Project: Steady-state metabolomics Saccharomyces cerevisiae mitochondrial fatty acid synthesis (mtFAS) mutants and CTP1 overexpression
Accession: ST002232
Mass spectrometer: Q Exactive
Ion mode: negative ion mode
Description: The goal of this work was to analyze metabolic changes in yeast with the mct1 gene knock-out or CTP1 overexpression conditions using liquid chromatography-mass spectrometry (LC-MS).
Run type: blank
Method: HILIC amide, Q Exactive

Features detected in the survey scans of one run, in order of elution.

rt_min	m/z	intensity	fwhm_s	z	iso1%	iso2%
1.59	256.120	8.5e5	5	-	-	-
1.59	232.120	8.3e5	9	-	-	-
1.60	180.078	1.5e6	8	-	-	-
1.60	120.033	8.9e5	16	-	-	-
1.60	229.121	1.3e6	12	-	-	-
1.60	332.137	1.3e6	2	-	-	-
1.60	283.131	1.0e6	6	-	-	-
1.60	130.088	8.2e5	5	-	-	-
1.60	331.142	8.2e5	6	-	-	-
1.60	304.131	7.7e5	6	-	-	-
1.61	106.046	1.5e6	2	-	-	-
1.61	206.047	9.9e5	2	-	-	-
1.61	89.018	8.8e5	2	-	-	-
1.61	156.040	8.4e5	3	-	-	-
1.61	131.013	7.8e5	3	-	-	-
1.64	136.892	1.3e6	3	-	-	-
1.64	184.027	8.1e5	4	-	-	-
1.65	134.047	1.1e6	4	-	-	-
1.66	295.106	9.5e5	6	-	-	-
1.66	310.106	8.8e5	7	-	-	-
1.66	320.126	8.6e5	3	-	-	-
1.67	281.249	9.8e5	2	-	-	-
1.68	110.073	2.2e6	3	-	-	-
1.68	307.106	8.6e5	7	-	-	-
1.68	148.088	7.7e5	8	-	-	-
1.68	277.121	1.2e6	3	-	-	-
1.68	344.137	1.1e6	6	-	-	-
1.68	304.131	1.0e6	3	-	-	-
1.68	271.131	9.0e5	9	-	-	-
1.68	318.122	9.0e5	8	-	-	-
1.69	114.020	1.5e6	24	-	-	-
1.69	106.049	1.2e6	8	-	-	-
1.69	96.046	8.6e5	17	-	-	-
1.69	97.005	2.5e6	6	-	-	-
1.69	96.009	2.1e6	62	-	-	-
1.69	84.029	1.7e6	1	-	-	-
1.69	92.029	1.3e6	12	-	-	-
1.69	170.036	9.2e5	14	-	-	-
1.69	160.076	1.1e6	9	-	-	-
1.70	224.069	8.5e5	13	-	-	-
1.70	121.016	7.8e5	5	-	-	-
1.71	221.058	1.5e6	10	-	-	-
1.71	236.069	9.5e5	16	-	-	-
1.71	118.045	8.3e5	16	-	-	-
1.71	145.040	9.9e5	11	-	-	-
1.72	121.028	4.0e6	6	-	-	-
1.72	132.021	3.7e6	7	-	-	-
1.72	144.021	3.2e6	5	-	-	-
1.72	145.016	2.7e6	5	-	-	-
1.72	168.032	1.8e6	3	-	-	-
1.72	105.034	1.3e6	8	-	-	-
1.72	157.016	1.2e6	6	-	-	-
1.72	126.031	1.1e6	40	-	-	-
1.72	122.040	9.4e5	11	-	-	-
1.72	190.082	7.9e5	12	-	-	-
1.72	142.016	2.3e6	5	-	-	-
1.72	114.010	1.9e6	6	-	-	-
1.72	213.053	1.5e6	7	-	-	-
1.72	180.032	1.4e6	7	-	-	-
1.72	183.043	1.3e6	11	-	-	-
1.72	144.032	1.2e6	10	-	-	-
1.72	128.013	1.1e6	6	-	-	-
1.72	172.027	1.1e6	6	-	-	-
1.72	225.053	1.1e6	12	-	-	-
1.72	123.040	1.0e6	26	-	-	-
1.72	170.056	8.8e5	13	-	-	-
1.72	187.026	8.8e5	4	-	-	-
1.72	145.028	8.5e5	6	-	-	-
1.72	156.040	8.0e5	4	-	-	-
1.72	207.042	7.9e5	12	-	-	-
1.72	195.042	7.8e5	4	-	-	-
1.73	81.046	3.7e6	4	-	-	-
1.73	169.040	1.2e6	6	-	-	-
1.73	131.013	1.0e6	5	-	-	-
1.73	154.029	8.4e5	5	-	-	-
1.74	91.013	1.2e6	7	-	-	-
1.74	191.013	1.1e6	6	-	-	-
1.74	106.036	9.6e5	5	-	-	-
1.74	137.055	9.3e5	18	-	-	-
1.74	106.018	9.2e5	6	-	-	-
1.74	134.000	8.8e5	5	-	-	-
1.75	188.047	1.3e6	17	-	-	-
1.75	133.016	2.4e6	4	-	-	-
1.75	204.053	1.3e6	9	-	-	-
1.75	107.013	1.2e6	6	-	-	-
1.75	215.077	9.6e5	6	-	-	-
1.75	170.060	9.0e5	7	-	-	-
1.75	158.011	8.4e5	4	-	-	-
1.75	161.011	8.2e5	6	-	-	-
1.75	93.029	7.9e5	7	-	-	-
1.75	212.077	7.9e5	4	-	-	-
1.76	118.005	3.2e6	7	-	-	-
1.76	106.046	2.3e6	3	-	-	-
1.76	156.032	2.0e6	6	-	-	-
1.76	130.029	2.0e6	7	-	-	-
1.76	103.018	1.6e6	6	-	-	-
1.76	136.056	9.4e5	12	-	-	-
1.76	101.000	1.4e6	6	-	-	-
1.76	106.005	1.3e6	6	-	-	-
1.76	89.018	9.4e5	6	-	-	-
